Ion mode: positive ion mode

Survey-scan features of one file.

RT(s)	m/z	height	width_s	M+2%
164	264.118	6.0e4	12	-
164	111.055	4.5e4	8	-
165	467.119	2.0e5	70	-
165	228.086	1.4e5	39	-
165	298.096	8.8e4	36	-
165	436.137	7.4e4	15	-
165	406.078	7.1e4	56	-
167	208.154	1.6e5	44	-
167	495.131	1.4e5	44	-
167	229.082	7.9e4	44	-
167	176.055	7.4e4	27	-
167	248.076	6.2e4	29	-
167	680.478	4.2e4	9	-
168	223.092	1.8e5	39	-
168	487.158	1.5e5	41	-
168	485.129	1.3e5	38	-
168	491.081	9.5e4	48	-
168	327.065	6.8e4	21	-
168	331.002	5.6e4	18	-
168	174.040	5.5e4	14	-
170	486.125	4.4e5	44	-
170	189.059	2.2e5	39	-
170	202.180	1.4e5	38	-
170	470.166	9.9e4	32	-
170	139.050	8.4e4	111	-
170	368.424	5.6e4	27	-
170	125.090	4.5e4	23	-
171	753.165	1.6e5	47	-
171	774.151	1.0e5	45	-
171	748.210	9.2e4	53	-
171	752.169	7.5e4	38	-
171	262.092	7.0e4	32	-
171	165.102	4.1e4	12	-
173	721.140	3.2e5	32	-
173	155.082	2.6e5	42	-
173	222.061	2.0e5	38	-
173	199.144	8.0e4	36	-
173	169.097	7.1e4	30	-
173	171.029	5.7e4	20	-
174	775.148	2.0e5	41	-
174	448.094	2.0e5	41	-
174	204.050	2.0e5	39	-
174	720.143	1.2e5	54	-
174	715.187	9.9e4	32	-
174	528.173	9.7e4	97	-
174	152.071	5.9e4	29	-
174	717.188	5.8e4	15	-
176	514.157	1.8e5	15	-
176	205.051	1.4e5	27	-
176	256.092	9.9e4	33	-
176	197.128	9.1e4	50	-
176	396.113	8.8e4	75	-
176	574.178	8.6e4	17	-
176	104.034	7.9e4	62	-
176	393.083	7.3e4	17	-
176	511.128	6.2e4	14	-
176	183.113	6.0e4	32	-
176	509.128	5.6e4	17	-
176	455.178	5.1e4	15	-
176	366.120	4.4e4	11	-
177	415.064	4.5e5	47	-
177	304.299	4.4e5	54	-
177	346.076	4.1e5	32	-
177	246.170	1.8e5	24	-
177	482.130	1.5e5	14	-
177	367.134	1.5e5	24	-
177	473.138	1.1e5	86	-
177	537.185	1.0e5	23	-
177	496.146	8.8e4	24	-
177	572.162	8.5e4	24	-
177	156.029	8.0e4	54	-
177	170.092	7.5e4	18	-
177	437.121	7.4e4	17	-
177	591.204	7.4e4	11	-
177	458.131	7.4e4	15	-
177	296.097	6.6e4	18	-
177	185.128	6.2e4	15	-
177	596.160	5.3e4	9	-
177	462.070	4.8e4	9	-
179	446.094	3.2e5	38	-
179	542.152	3.0e5	21	-
179	716.184	1.9e5	33	-
179	170.118	1.6e5	29	-
179	216.050	1.3e5	47	-
179	132.066	1.2e5	84	-
179	905.246	1.1e5	21	-
179	256.102	1.0e5	60	-
179	255.170	8.0e4	15	-
179	111.055	7.8e4	9	-
179	431.038	7.0e4	38	-
179	470.159	7.0e4	14	-
179	965.267	6.9e4	14	-
179	975.177	6.5e4	17	-
179	145.986	6.3e4	17	-
179	237.108	6.2e4	12	-
179	265.072	6.1e4	14	-
179	240.142	6.1e4	11	-
180	264.107	3.5e5	47	-
180	246.097	3.1e5	48	-
180	510.123	2.9e5	42	-
180	469.073	1.7e5	30	-
180	463.065	1.6e5	38	-
180	248.113	1.3e5	47	-
180	375.072	1.2e5	44	-
180	414.068	1.2e5	47	-
180	405.130	9.1e4	9	-
180	369.102	8.7e4	36	-
180	200.055	8.5e4	87	-
180	541.155	6.5e4	17	-
180	157.013	6.4e4	42	-
180	141.102	6.1e4	12	-
180	129.102	5.6e4	12	-
180	252.107	5.6e4	17	-
180	157.097	5.5e4	9	-
180	449.096	5.3e4	14	-
180	244.042	5.0e4	17	-
182	198.076	4.8e5	30	-
182	184.108	1.8e5	15	-
182	556.167	1.4e5	57	-
182	235.913	1.1e5	27	-
182	277.218	9.5e4	42	-
182	142.050	7.6e4	32	-
182	188.128	7.1e4	12	-
182	167.093	6.7e4	20	-
182	468.133	6.0e4	17	-
182	235.100	5.8e4	14	-
182	95.060	5.6e4	42	-
182	512.141	4.4e4	12	-
183	216.086	8.6e4	72	-
183	261.058	6.5e4	23	-
183	228.123	5.0e4	15	-
185	233.915	1.1e5	30	-
185	103.955	9.1e4	44	-
185	328.049	8.8e4	20	-
185	479.131	8.0e4	17	-
185	368.118	7.6e4	41	-
185	180.087	7.6e4	14	-
185	207.069	6.5e4	26	-
185	540.220	4.7e4	17	-
186	306.081	7.5e4	12	-
186	711.186	7.4e4	20	-
186	282.098	7.2e4	48	-
186	455.131	6.6e4	20	-
186	289.055	5.6e4	21	-
188	157.170	2.4e5	56	-
188	246.060	2.3e5	29	-
188	627.172	1.7e5	18	-
188	230.102	6.5e4	48	-
189	346.093	4.4e5	14	-
189	423.141	3.3e5	9	-
189	271.064	3.0e5	42	-
189	255.033	2.8e5	41	-
189	350.124	2.6e5	15	-
189	422.157	2.3e5	11	-
189	380.134	2.2e5	17	-
189	600.175	2.2e5	15	-
189	541.216	2.2e5	50	-
189	345.097	1.4e5	15	-
189	540.154	9.8e4	18	-
189	481.194	9.8e4	20	-
189	172.060	9.0e4	84	-
189	599.179	8.9e4	23	-
189	535.110	8.8e4	48	-
189	386.086	8.3e4	9	-
189	350.037	7.9e4	33	-
189	508.075	7.1e4	8	-
189	240.086	6.9e4	14	-
189	123.100	6.8e4	42	-
189	207.017	6.5e4	14	-
191	277.072	3.9e5	17	-
191	628.169	3.6e5	17	-
191	483.166	3.0e5	14	-
191	364.104	2.8e5	14	-
191	412.126	2.7e5	15	-
191	414.141	2.5e5	24	-
191	660.195	1.8e5	9	-
191	435.054	1.8e5	23	-
191	294.098	1.6e5	12	-
191	366.155	1.6e5	12	-
191	249.077	1.5e5	12	-
191	330.084	1.5e5	20	-
191	326.145	1.2e5	9	-
191	588.138	1.1e5	9	-
191	417.082	9.7e4	72	-
191	657.179	9.3e4	42	-
191	587.141	9.1e4	6	-
191	276.076	8.3e4	9	-
191	434.057	8.2e4	8	-
191	352.121	8.2e4	9	-
191	229.051	7.8e4	35	-
191	365.088	7.6e4	17	-
191	568.146	7.0e4	12	-
191	411.128	6.5e4	11	-
191	188.128	5.8e4	15	-
191	523.205	5.8e4	8	-
192	343.130	4.3e5	24	-
192	133.049	2.8e5	18	-
192	443.059	2.6e5	80	-
192	491.060	2.5e5	87	-
192	277.015	1.7e5	33	-
